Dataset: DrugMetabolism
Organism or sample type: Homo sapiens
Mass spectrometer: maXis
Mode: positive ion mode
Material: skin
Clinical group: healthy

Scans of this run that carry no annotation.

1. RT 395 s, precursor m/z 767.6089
117.085 , 6; 182.114 , 3; 197.018 , 4; 215.150 , 3; 223.126 , 3; 262.195 , 5; 283.124 , 3; 307.264 , 10; 325.177 , 3; 423.201 , 3; 477.336 , 3; 490.791 , 3; 517.395 , 3; 627.489 , 3; 633.176 , 4; 764.189 , 7; 764.531 , 4; 764.681 , 7; 764.839 , 3; 765.503 , 5; 765.594 , 9; 767.599 , 100

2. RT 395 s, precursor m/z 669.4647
117.084 , 7; 184.958 , 10; 195.802 , 5; 237.094 , 6; 237.119 , 6; 264.169 , 6; 265.208 , 5; 282.201 , 6; 297.180 , 6; 309.226 , 7; 313.302 , 6; 325.198 , 8; 367.147 , 8; 369.756 , 7; 389.251 , 7; 563.377 , 7; 665.596 , 6; 666.537 , 14; 666.642 , 6; 666.988 , 7; 667.529 , 16; 669.464 , 100

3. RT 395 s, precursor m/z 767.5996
171.219 , 2; 196.069 , 2; 221.145 , 2; 233.186 , 3; 268.158 , 3; 283.265 , 2; 298.121 , 2; 302.202 , 3; 365.135 , 2; 450.288 , 2; 453.290 , 3; 641.314 , 2; 669.515 , 2; 711.698 , 2; 764.193 , 7; 764.521 , 7; 764.666 , 4; 764.863 , 10; 765.559 , 4; 765.592 , 5; 765.658 , 2; 767.601 , 100

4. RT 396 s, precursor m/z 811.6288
75.040 , 3; 115.072 , 4; 117.088 , 7; 137.101 , 5; 194.086 , 3; 233.174 , 7; 262.194 , 4; 267.172 , 4; 283.263 , 4; 337.108 , 4; 365.126 , 3; 380.744 , 3; 389.250 , 4; 447.303 , 4; 565.369 , 3; 641.456 , 4; 792.576 , 3; 807.516 , 3; 808.687 , 5; 809.615 , 26; 809.681 , 6; 811.627 , 100

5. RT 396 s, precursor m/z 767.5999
119.074 , 2; 142.013 , 3; 175.133 , 4; 197.010 , 3; 227.194 , 5; 283.258 , 7; 307.259 , 3; 308.271 , 4; 366.142 , 2; 425.377 , 2; 440.354 , 2; 489.812 , 3; 524.026 , 2; 572.859 , 3; 763.847 , 3; 764.176 , 3; 764.524 , 5; 764.586 , 5; 764.665 , 3; 765.207 , 7; 765.584 , 16; 767.600 , 100

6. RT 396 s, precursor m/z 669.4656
108.083 , 9; 115.112 , 8; 117.087 , 7; 166.126 , 12; 171.007 , 7; 206.145 , 7; 233.175 , 7; 273.192 , 9; 284.271 , 9; 303.222 , 8; 325.204 , 12; 357.166 , 7; 365.139 , 7; 366.128 , 12; 389.233 , 7; 541.397 , 8; 621.438 , 9; 665.539 , 12; 666.527 , 9; 667.469 , 8; 667.545 , 25; 669.465 , 100

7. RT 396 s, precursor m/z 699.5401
99.078 , 13; 137.104 , 12; 174.140 , 8; 175.136 , 10; 181.866 , 8; 185.116 , 7; 286.059 , 8; 337.116 , 10; 342.215 , 9; 344.070 , 9; 409.272 , 18; 411.361 , 12; 438.285 , 13; 447.281 , 7; 495.315 , 10; 525.371 , 7; 683.577 , 7; 696.543 , 10; 696.607 , 8; 697.356 , 13; 697.555 , 19; 699.537 , 100

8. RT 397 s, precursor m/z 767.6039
137.104 , 3; 157.123 , 3; 169.183 , 3; 171.093 , 3; 227.204 , 4; 283.254 , 6; 295.273 , 3; 307.256 , 7; 308.270 , 4; 321.127 , 3; 338.092 , 3; 340.108 , 3; 372.900 , 3; 478.262 , 3; 510.382 , 3; 763.569 , 5; 764.540 , 6; 764.650 , 3; 764.853 , 6; 765.580 , 21; 765.653 , 5; 767.599 , 100

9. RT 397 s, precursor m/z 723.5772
131.065 , 6; 300.282 , 6; 307.267 , 7; 366.155 , 9; 384.140 , 6; 439.201 , 14; 495.267 , 20; 496.269 , 7; 551.329 , 21; 552.331 , 12; 553.334 , 6; 607.388 , 21; 608.392 , 8; 663.453 , 67; 664.450 , 17; 665.449 , 6; 685.434 , 21; 686.433 , 9; 708.575 , 10; 721.519 , 10; 721.568 , 14; 723.575 , 100

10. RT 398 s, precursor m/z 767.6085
99.079 , 2; 116.073 , 2; 171.095 , 2; 174.132 , 2; 175.135 , 4; 194.981 , 2; 229.009 , 2; 229.143 , 3; 261.114 , 2; 327.144 , 2; 337.102 , 2; 365.131 , 4; 421.239 , 3; 515.281 , 2; 710.143 , 2; 764.186 , 10; 764.419 , 2; 764.530 , 11; 764.664 , 2; 764.718 , 2; 765.592 , 17; 767.601 , 100

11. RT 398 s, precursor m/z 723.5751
117.088 , 8; 133.096 , 4; 174.077 , 4; 175.134 , 10; 227.199 , 10; 307.259 , 11; 397.393 , 4; 440.205 , 5; 440.365 , 5; 469.353 , 5; 496.270 , 5; 546.519 , 5; 551.328 , 11; 557.964 , 4; 607.392 , 12; 608.391 , 5; 663.453 , 34; 664.456 , 15; 685.448 , 10; 721.482 , 5; 721.556 , 11; 723.573 , 100

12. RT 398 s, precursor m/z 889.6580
115.961 , 5; 145.002 , 3; 157.122 , 5; 203.022 , 3; 227.195 , 6; 257.062 , 4; 298.700 , 4; 323.260 , 4; 337.109 , 4; 337.141 , 4; 355.069 , 4; 357.254 , 4; 447.291 , 6; 481.198 , 4; 493.381 , 4; 537.405 , 4; 563.370 , 3; 675.544 , 4; 739.529 , 4; 885.682 , 9; 887.676 , 4; 889.661 , 100

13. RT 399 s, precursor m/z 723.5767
117.088 , 5; 137.103 , 3; 175.133 , 6; 233.176 , 4; 262.251 , 3; 307.263 , 9; 377.187 , 3; 380.265 , 4; 383.201 , 4; 495.265 , 4; 546.535 , 3; 551.338 , 6; 607.386 , 15; 608.385 , 6; 663.457 , 40; 664.383 , 3; 664.452 , 9; 685.443 , 6; 686.438 , 4; 720.023 , 3; 721.556 , 8; 723.577 , 100

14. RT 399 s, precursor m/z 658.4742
115.108 , 12; 139.079 , 10; 173.152 , 13; 174.143 , 9; 177.005 , 8; 185.131 , 16; 193.973 , 8; 200.023 , 9; 209.036 , 7; 211.095 , 8; 230.992 , 8; 243.179 , 17; 405.269 , 9; 413.014 , 9; 495.264 , 10; 551.336 , 7; 561.315 , 11; 635.014 , 9; 651.064 , 10; 655.404 , 13; 655.511 , 100; 656.517 , 35

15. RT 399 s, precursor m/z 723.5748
108.092 , 3; 227.200 , 6; 233.175 , 7; 251.042 , 5; 262.258 , 6; 307.264 , 8; 439.201 , 6; 495.274 , 7; 546.537 , 4; 551.328 , 7; 552.299 , 3; 552.326 , 4; 607.396 , 6; 608.389 , 5; 663.452 , 25; 664.454 , 11; 665.440 , 4; 685.433 , 8; 686.441 , 6; 721.429 , 3; 721.557 , 19; 723.575 , 100

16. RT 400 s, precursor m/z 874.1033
81.019 , 8; 195.149 , 10; 232.114 , 9; 233.170 , 7; 307.265 , 8; 337.113 , 10; 388.763 , 8; 437.276 , 10; 443.015 , 9; 467.311 , 7; 498.348 , 7; 563.380 , 7; 770.054 , 7; 867.018 , 7; 869.687 , 7; 870.632 , 6; 870.677 , 10; 871.148 , 14; 871.635 , 16; 872.118 , 15; 872.597 , 47; 874.104 , 100

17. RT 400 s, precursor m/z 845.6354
108.083 , 4; 137.105 , 4; 185.127 , 4; 227.024 , 4; 227.201 , 5; 233.173 , 8; 250.079 , 4; 250.187 , 4; 398.391 , 4; 573.361 , 5; 621.430 , 4; 651.365 , 5; 679.448 , 4; 704.921 , 5; 793.528 , 5; 841.584 , 5; 841.657 , 11; 841.903 , 9; 842.247 , 8; 842.623 , 9; 843.650 , 5; 845.631 , 100

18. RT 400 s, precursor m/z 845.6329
87.034 , 4; 101.091 , 7; 117.088 , 4; 157.121 , 8; 185.114 , 4; 189.104 , 3; 215.230 , 3; 279.176 , 5; 280.975 , 3; 309.006 , 3; 331.207 , 4; 351.135 , 3; 404.350 , 3; 531.285 , 3; 706.031 , 3; 841.223 , 4; 841.697 , 3; 841.913 , 8; 842.245 , 6; 843.552 , 3; 844.076 , 5; 845.634 , 100

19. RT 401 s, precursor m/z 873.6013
117.092 , 4; 157.119 , 4; 186.123 , 5; 215.164 , 3; 441.146 , 3; 447.294 , 8; 554.858 , 3; 621.457 , 4; 677.431 , 3; 723.377 , 3; 757.519 , 3; 758.449 , 4; 795.560 , 4; 838.559 , 3; 843.019 , 4; 869.663 , 5; 870.116 , 3; 871.112 , 6; 871.631 , 8; 871.699 , 4; 871.914 , 3; 873.603 , 100

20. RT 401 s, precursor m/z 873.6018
115.069 , 2; 117.090 , 3; 157.119 , 4; 159.145 , 2; 175.131 , 2; 245.171 , 2; 313.193 , 2; 467.804 , 3; 565.557 , 3; 583.395 , 2; 619.411 , 3; 738.516 , 2; 745.420 , 2; 869.649 , 3; 869.688 , 3; 870.205 , 2; 870.582 , 3; 870.686 , 4; 871.121 , 13; 871.594 , 4; 871.638 , 5; 873.600 , 100

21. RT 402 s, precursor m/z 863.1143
99.076 , 21; 117.089 , 56; 157.102 , 29; 175.130 , 39; 214.130 , 23; 215.145 , 54; 233.177 , 29; 243.155 , 20; 244.165 , 100; 273.185 , 72; 301.201 , 25; 302.209 , 44; 389.257 , 28; 447.298 , 36; 505.336 , 26; 619.407 , 22; 621.412 , 25; 679.457 , 31; 737.505 , 21; 853.584 , 32; 859.083 , 20; 859.580 , 47

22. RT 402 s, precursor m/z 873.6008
157.118 , 2; 175.132 , 2; 215.142 , 2; 217.117 , 2; 232.108 , 2; 233.175 , 2; 273.184 , 3; 337.101 , 1; 341.007 , 2; 505.335 , 2; 583.936 , 2; 737.500 , 2; 775.972 , 2; 811.024 , 1; 853.579 , 2; 869.630 , 2; 870.618 , 2; 871.116 , 5; 871.221 , 2; 871.626 , 9; 871.687 , 2; 873.599 , 100

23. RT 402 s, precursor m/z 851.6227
79.059 , 18; 87.039 , 17; 99.076 , 26; 108.083 , 42; 115.073 , 41; 117.087 , 68; 137.105 , 26; 157.120 , 39; 158.132 , 13; 166.124 , 21; 175.131 , 100; 195.147 , 21; 204.153 , 37; 233.173 , 46; 262.197 , 43; 291.214 , 35; 309.225 , 21; 320.241 , 14; 349.257 , 31; 483.355 , 12; 541.402 , 13; 847.643 , 22

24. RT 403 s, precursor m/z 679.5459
115.071 , 4; 117.093 , 2; 157.117 , 3; 175.132 , 2; 282.181 , 2; 291.216 , 3; 337.105 , 52; 338.105 , 11; 365.057 , 2; 365.135 , 100; 366.138 , 22; 367.137 , 3; 465.335 , 2; 677.536 , 6; 679.545 , 61

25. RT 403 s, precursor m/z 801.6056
87.039 , 2; 108.081 , 8; 117.086 , 4; 157.116 , 4; 179.108 , 3; 197.092 , 3; 215.002 , 3; 233.174 , 2; 337.122 , 2; 337.141 , 2; 367.898 , 3; 369.159 , 3; 453.036 , 2; 463.292 , 2; 602.981 , 3; 614.433 , 2; 643.953 , 2; 740.974 , 3; 797.604 , 5; 799.572 , 3; 799.655 , 3; 801.604 , 100

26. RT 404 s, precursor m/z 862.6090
99.076 , 33; 115.072 , 55; 117.087 , 57; 157.119 , 43; 175.130 , 37; 186.122 , 46; 206.139 , 32; 215.145 , 46; 244.167 , 100; 273.186 , 78; 302.208 , 52; 331.230 , 59; 389.256 , 33; 447.296 , 33; 505.334 , 33; 563.375 , 55; 621.427 , 32; 679.457 , 33; 737.500 , 34; 853.586 , 34; 859.083 , 69; 859.578 , 42

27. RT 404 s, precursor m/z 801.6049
99.082 , 3; 101.099 , 4; 108.080 , 10; 117.087 , 10; 133.082 , 5; 175.129 , 5; 204.154 , 3; 215.134 , 4; 227.178 , 4; 255.120 , 4; 307.260 , 3; 337.239 , 3; 383.357 , 3; 407.287 , 3; 421.342 , 3; 483.350 , 6; 743.579 , 4; 797.624 , 7; 798.609 , 4; 799.497 , 3; 799.588 , 3; 801.605 , 100

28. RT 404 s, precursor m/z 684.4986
88.050 , 14; 99.076 , 24; 108.081 , 28; 115.072 , 35; 117.088 , 100; 137.103 , 18; 159.131 , 20; 175.129 , 50; 195.145 , 18; 204.150 , 18; 233.177 , 56; 291.211 , 26; 300.902 , 13; 337.105 , 23; 338.114 , 16; 339.108 , 13; 366.139 , 53; 367.136 , 13; 425.307 , 15; 680.564 , 16; 681.473 , 12; 681.561 , 41

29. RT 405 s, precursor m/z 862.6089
99.076 , 26; 101.092 , 32; 117.087 , 55; 175.130 , 45; 186.123 , 63; 215.144 , 81; 233.172 , 24; 244.168 , 59; 273.187 , 100; 302.208 , 73; 360.251 , 25; 389.252 , 27; 447.296 , 32; 505.329 , 44; 563.381 , 39; 621.415 , 26; 679.459 , 26; 737.508 , 25; 738.507 , 31; 795.544 , 26; 853.590 , 23; 859.072 , 33

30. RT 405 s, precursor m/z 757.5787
117.087 , 2; 221.136 , 2; 227.198 , 5; 228.201 , 3; 233.181 , 3; 323.254 , 3; 325.221 , 6; 331.217 , 2; 337.104 , 3; 380.201 , 2; 397.234 , 2; 438.295 , 3; 445.217 , 5; 447.273 , 3; 467.184 , 3; 497.328 , 3; 666.621 , 3; 753.623 , 4; 754.608 , 4; 755.451 , 3; 755.589 , 6; 757.584 , 100

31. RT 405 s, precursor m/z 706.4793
99.074 , 5; 117.089 , 5; 133.081 , 4; 157.122 , 6; 166.131 , 9; 175.131 , 11; 267.179 , 6; 283.265 , 5; 286.856 , 4; 305.871 , 7; 325.218 , 7; 328.689 , 6; 365.136 , 100; 366.140 , 24; 412.936 , 4; 496.338 , 5; 525.346 , 6; 563.374 , 4; 612.420 , 6; 621.409 , 4; 679.466 , 4; 706.484 , 72

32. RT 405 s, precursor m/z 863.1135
101.092 , 31; 117.086 , 52; 157.105 , 40; 157.117 , 47; 175.129 , 63; 186.122 , 83; 215.145 , 90; 233.174 , 62; 244.164 , 100; 273.186 , 49; 302.208 , 46; 331.228 , 44; 360.247 , 34; 389.257 , 34; 447.297 , 55; 505.338 , 50; 563.383 , 49; 621.421 , 54; 679.457 , 48; 737.499 , 42; 795.544 , 42; 853.578 , 30

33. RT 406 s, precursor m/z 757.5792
101.092 , 2; 157.101 , 2; 186.128 , 2; 340.733 , 2; 344.899 , 2; 352.249 , 2; 362.274 , 3; 387.255 , 3; 409.268 , 2; 438.286 , 3; 445.235 , 5; 447.283 , 2; 522.332 , 2; 621.427 , 3; 705.763 , 2; 753.479 , 2; 753.595 , 5; 753.650 , 3; 754.608 , 5; 755.567 , 3; 755.625 , 3; 757.579 , 100

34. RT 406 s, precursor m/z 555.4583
85.094 , 5; 160.978 , 7; 177.116 , 5; 226.050 , 6; 230.158 , 5; 255.217 , 5; 265.238 , 7; 272.268 , 5; 286.032 , 5; 299.233 , 5; 300.258 , 5; 335.196 , 5; 419.362 , 5; 432.278 , 5; 449.272 , 5; 514.093 , 6; 551.627 , 10; 552.632 , 29; 553.269 , 6; 553.468 , 8; 553.635 , 6; 555.459 , 100

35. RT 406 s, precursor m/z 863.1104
99.075 , 28; 101.091 , 35; 117.086 , 62; 157.102 , 47; 157.119 , 32; 175.130 , 72; 186.124 , 81; 215.144 , 62; 233.176 , 34; 244.164 , 89; 273.187 , 100; 302.208 , 79; 331.221 , 62; 418.292 , 59; 447.292 , 50; 447.815 , 32; 505.335 , 54; 563.383 , 30; 621.420 , 58; 679.467 , 34; 737.505 , 27; 795.552 , 64

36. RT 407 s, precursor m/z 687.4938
81.025 , 16; 87.038 , 32; 99.077 , 28; 108.080 , 52; 115.075 , 14; 115.108 , 15; 117.087 , 100; 137.106 , 13; 157.120 , 12; 166.127 , 17; 173.148 , 18; 175.134 , 40; 185.137 , 11; 195.144 , 11; 233.174 , 40; 309.226 , 15; 349.266 , 12; 389.261 , 9; 505.348 , 13; 541.415 , 11; 685.434 , 25; 685.520 , 10

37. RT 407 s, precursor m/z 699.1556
108.081 , 37; 157.114 , 84; 166.124 , 40; 186.124 , 39; 215.137 , 44; 247.829 , 77; 273.185 , 100; 283.263 , 62; 302.212 , 49; 342.222 , 48; 351.229 , 79; 380.241 , 50; 380.751 , 43; 389.249 , 52; 409.268 , 70; 438.293 , 46; 467.312 , 74; 525.347 , 47; 546.359 , 39; 583.391 , 41; 679.463 , 41; 697.555 , 81

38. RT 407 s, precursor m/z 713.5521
101.092 , 7; 108.078 , 3; 117.085 , 10; 166.129 , 6; 175.129 , 6; 186.120 , 4; 203.089 , 4; 215.148 , 10; 233.173 , 8; 291.222 , 7; 297.255 , 4; 505.328 , 4; 564.371 , 4; 589.398 , 3; 654.579 , 3; 679.458 , 5; 694.608 , 4; 710.566 , 5; 711.128 , 3; 711.412 , 5; 711.577 , 6; 713.555 , 100

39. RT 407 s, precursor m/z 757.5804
109.098 , 4; 159.138 , 7; 166.122 , 5; 175.133 , 13; 255.155 , 5; 261.133 , 4; 267.171 , 4; 306.207 , 4; 331.235 , 6; 360.263 , 4; 402.954 , 6; 418.295 , 5; 438.288 , 6; 445.238 , 5; 487.054 , 5; 496.072 , 4; 555.382 , 6; 613.516 , 4; 648.461 , 6; 655.946 , 5; 753.610 , 5; 757.577 , 100

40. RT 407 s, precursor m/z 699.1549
101.093 , 42; 117.088 , 43; 155.075 , 35; 174.070 , 41; 186.124 , 69; 195.154 , 46; 211.128 , 34; 215.146 , 59; 247.833 , 42; 302.208 , 38; 380.244 , 90; 409.264 , 84; 409.761 , 52; 410.289 , 40; 438.295 , 86; 438.798 , 52; 488.321 , 39; 496.326 , 35; 525.350 , 100; 525.847 , 80; 563.379 , 40; 696.014 , 36

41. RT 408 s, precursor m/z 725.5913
133.085 , 8; 237.193 , 6; 337.101 , 8; 365.123 , 8; 372.099 , 6; 495.260 , 8; 551.329 , 16; 552.327 , 12; 563.556 , 6; 607.388 , 20; 608.397 , 28; 663.453 , 60; 664.488 , 15; 665.451 , 7; 685.437 , 22; 721.575 , 7; 722.555 , 15; 723.011 , 6; 723.388 , 8; 723.508 , 7; 723.576 , 42; 725.591 , 100

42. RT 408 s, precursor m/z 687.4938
81.024 , 11; 99.076 , 30; 108.080 , 30; 115.071 , 32; 117.087 , 100; 137.101 , 37; 157.122 , 11; 166.126 , 42; 173.152 , 10; 175.132 , 67; 186.118 , 11; 204.152 , 25; 214.154 , 25; 227.208 , 14; 233.175 , 65; 235.170 , 10; 273.208 , 15; 291.215 , 21; 301.216 , 13; 309.229 , 10; 349.261 , 11; 685.429 , 36

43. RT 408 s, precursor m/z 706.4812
115.082 , 5; 117.083 , 9; 175.128 , 6; 189.007 , 6; 193.773 , 7; 203.089 , 5; 206.137 , 5; 227.198 , 19; 283.261 , 9; 284.271 , 5; 305.843 , 6; 307.711 , 5; 365.135 , 100; 366.141 , 23; 438.286 , 5; 438.311 , 5; 483.361 , 5; 496.334 , 11; 703.512 , 8; 704.355 , 7; 704.511 , 5; 706.482 , 87

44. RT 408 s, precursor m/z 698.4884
117.088 , 17; 157.099 , 10; 186.124 , 13; 198.119 , 9; 247.827 , 16; 273.193 , 11; 305.882 , 11; 323.258 , 9; 380.245 , 9; 389.257 , 10; 409.264 , 21; 438.286 , 20; 438.793 , 15; 467.311 , 26; 487.321 , 8; 495.821 , 13; 496.333 , 9; 583.900 , 11; 680.477 , 9; 694.580 , 9; 695.537 , 11; 698.484 , 100

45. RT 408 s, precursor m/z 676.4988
81.029 , 3; 175.131 , 4; 195.143 , 2; 253.184 , 2; 337.104 , 40; 338.108 , 8; 365.136 , 100; 366.140 , 9; 367.157 , 2; 654.009 , 2

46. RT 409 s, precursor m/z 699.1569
117.089 , 47; 157.100 , 53; 166.125 , 76; 228.812 , 52; 233.175 , 100; 247.831 , 48; 273.179 , 58; 283.260 , 46; 306.205 , 53; 331.233 , 55; 337.101 , 59; 371.245 , 74; 380.242 , 54; 389.250 , 75; 438.297 , 55; 438.792 , 71; 447.293 , 49; 496.321 , 44; 554.412 , 41; 583.393 , 45; 612.413 , 45; 697.564 , 53

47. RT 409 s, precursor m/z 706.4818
87.028 , 3; 108.081 , 9; 117.095 , 4; 157.105 , 5; 175.131 , 9; 183.214 , 4; 213.119 , 7; 227.201 , 8; 228.204 , 4; 232.805 , 4; 267.174 , 3; 275.126 , 6; 283.258 , 4; 284.265 , 3; 329.180 , 4; 365.136 , 100; 366.138 , 25; 389.264 , 4; 446.291 , 3; 704.511 , 4; 704.856 , 3; 706.485 , 72

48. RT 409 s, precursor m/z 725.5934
81.068 , 6; 117.091 , 5; 261.132 , 5; 283.262 , 7; 365.127 , 5; 417.226 , 5; 473.792 , 5; 483.317 , 5; 496.248 , 6; 551.327 , 14; 552.335 , 9; 607.384 , 13; 608.346 , 5; 643.385 , 6; 648.370 , 6; 663.455 , 32; 664.461 , 17; 685.440 , 19; 722.555 , 13; 723.538 , 10; 723.584 , 15; 725.594 , 100

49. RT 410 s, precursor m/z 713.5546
81.026 , 3; 117.087 , 4; 157.120 , 2; 166.126 , 3; 215.149 , 3; 224.175 , 3; 233.176 , 3; 244.166 , 7; 262.267 , 3; 302.202 , 2; 371.233 , 3; 563.380 , 3; 677.448 , 2; 680.460 , 2; 709.606 , 2; 710.467 , 7; 710.558 , 4; 710.787 , 4; 711.124 , 7; 711.478 , 8; 711.593 , 5; 713.552 , 100

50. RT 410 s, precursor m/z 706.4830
99.075 , 7; 115.069 , 12; 117.087 , 12; 166.133 , 5; 175.128 , 11; 193.771 , 6; 213.786 , 8; 227.198 , 18; 247.836 , 5; 283.262 , 18; 358.210 , 7; 363.920 , 5; 365.088 , 5; 365.135 , 100; 365.224 , 6; 366.133 , 25; 367.136 , 5; 445.317 , 5; 662.456 , 5; 679.464 , 8; 704.829 , 18; 706.481 , 84

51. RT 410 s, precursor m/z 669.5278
92.052 , 5; 111.077 , 4; 117.082 , 4; 241.053 , 4; 263.113 , 6; 281.239 , 4; 285.281 , 4; 321.313 , 8; 323.252 , 7; 325.191 , 7; 329.144 , 4; 353.131 , 6; 365.138 , 11; 411.351 , 4; 429.068 , 4; 552.570 , 4; 602.965 , 4; 648.362 , 5; 652.624 , 6; 667.508 , 10; 667.542 , 12; 669.529 , 100

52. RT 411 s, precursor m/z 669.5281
165.092 , 3; 175.131 , 2; 186.122 , 3; 195.104 , 2; 207.880 , 2; 242.034 , 2; 273.121 , 2; 325.159 , 2; 337.166 , 3; 365.134 , 7; 527.379 , 2; 604.087 , 3; 608.092 , 2; 613.924 , 3; 661.875 , 2; 666.537 , 2; 666.644 , 2; 667.315 , 4; 667.383 , 3; 667.475 , 4; 667.549 , 5; 669.527 , 100

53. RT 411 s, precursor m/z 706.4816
115.071 , 6; 157.099 , 7; 174.069 , 4; 175.136 , 9; 186.122 , 6; 204.156 , 5; 227.200 , 18; 232.113 , 6; 233.173 , 5; 277.826 , 4; 283.229 , 4; 283.260 , 12; 363.921 , 5; 365.097 , 4; 365.137 , 100; 366.139 , 23; 367.139 , 4; 619.390 , 5; 623.420 , 5; 680.462 , 6; 704.484 , 4; 706.481 , 81

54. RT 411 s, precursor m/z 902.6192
141.085 , 10; 157.103 , 11; 173.121 , 8; 202.018 , 14; 233.172 , 12; 239.227 , 11; 307.257 , 8; 331.227 , 13; 337.091 , 8; 351.177 , 9; 387.218 , 10; 408.967 , 9; 549.170 , 10; 551.326 , 9; 591.848 , 9; 703.510 , 8; 853.775 , 8; 898.801 , 9; 899.468 , 10; 899.690 , 29; 899.981 , 12; 902.615 , 100

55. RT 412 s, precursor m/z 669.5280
91.047 , 2; 99.041 , 2; 115.960 , 2; 117.088 , 4; 160.984 , 2; 217.082 , 2; 233.156 , 3; 252.159 , 3; 299.237 , 2; 342.249 , 4; 353.142 , 3; 365.139 , 5; 387.133 , 3; 533.428 , 2; 537.497 , 2; 590.458 , 3; 655.526 , 2; 666.192 , 2; 666.569 , 3; 667.545 , 4; 667.634 , 4; 669.528 , 100

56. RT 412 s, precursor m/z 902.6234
115.068 , 6; 126.058 , 4; 221.117 , 5; 273.187 , 4; 384.189 , 7; 389.284 , 6; 392.242 , 5; 433.266 , 5; 435.087 , 5; 447.296 , 7; 495.461 , 6; 530.990 , 5; 541.117 , 5; 549.495 , 5; 551.510 , 6; 621.422 , 5; 624.044 , 4; 899.670 , 12; 900.287 , 10; 900.607 , 6; 900.663 , 16; 902.624 , 100

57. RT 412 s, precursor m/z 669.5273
91.055 , 2; 99.073 , 2; 115.071 , 2; 148.973 , 2; 213.108 , 1; 233.147 , 5; 233.178 , 2; 243.153 , 2; 311.299 , 3; 325.201 , 2; 337.098 , 3; 366.196 , 2; 423.364 , 2; 547.506 , 2; 589.228 , 2; 635.406 , 2; 666.536 , 3; 666.578 , 2; 667.546 , 7; 667.591 , 2; 667.656 , 2; 669.528 , 100

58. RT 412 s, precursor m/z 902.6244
99.076 , 5; 154.983 , 2; 178.095 , 2; 244.161 , 5; 287.090 , 4; 290.183 , 3; 346.295 , 4; 447.287 , 3; 540.281 , 3; 572.797 , 3; 622.423 , 2; 807.940 , 3; 842.313 , 3; 892.749 , 3; 899.147 , 3; 899.638 , 6; 899.687 , 11; 899.902 , 3; 899.974 , 3; 900.127 , 4; 900.628 , 8; 902.618 , 100

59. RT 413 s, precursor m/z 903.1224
137.136 , 2; 157.103 , 3; 244.163 , 5; 263.983 , 6; 273.189 , 3; 368.283 , 2; 447.289 , 2; 505.332 , 3; 563.400 , 2; 621.417 , 2; 737.503 , 2; 738.512 , 2; 815.518 , 2; 899.389 , 2; 899.680 , 7; 900.144 , 9; 900.306 , 4; 900.528 , 2; 900.673 , 9; 901.157 , 6; 901.614 , 22; 903.124 , 100

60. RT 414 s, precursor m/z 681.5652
115.071 , 6; 117.088 , 10; 137.105 , 4; 166.121 , 3; 175.133 , 5; 233.173 , 5; 337.104 , 46; 338.109 , 9; 339.111 , 3; 365.136 , 100; 366.140 , 25; 679.441 , 2; 679.557 , 4; 681.561 , 29

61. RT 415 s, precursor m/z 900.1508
186.123 , 36; 215.093 , 17; 233.184 , 27; 331.723 , 19; 371.242 , 21; 389.252 , 28; 413.001 , 17; 447.284 , 20; 488.339 , 15; 505.328 , 15; 621.408 , 18; 624.692 , 16; 679.452 , 36; 681.463 , 18; 737.479 , 26; 786.074 , 16; 835.387 , 15; 853.653 , 21; 854.602 , 30; 869.174 , 24; 872.707 , 16; 900.156 , 100

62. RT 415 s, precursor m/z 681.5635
99.076 , 6; 101.091 , 5; 108.087 , 2; 115.072 , 4; 117.089 , 12; 137.105 , 6; 157.123 , 2; 175.131 , 5; 233.174 , 2; 291.219 , 4; 337.104 , 51; 338.105 , 9; 365.064 , 2; 365.135 , 100; 366.137 , 22; 367.140 , 5; 425.308 , 2; 678.538 , 3; 679.551 , 4; 681.563 , 24

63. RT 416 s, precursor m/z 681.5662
99.077 , 3; 108.081 , 6; 117.087 , 4; 118.088 , 2; 137.104 , 2; 166.124 , 3; 175.131 , 4; 204.153 , 2; 233.173 , 2; 291.217 , 3; 337.105 , 39; 338.111 , 7; 365.136 , 100; 366.141 , 22; 367.135 , 4; 679.558 , 2; 681.569 , 28
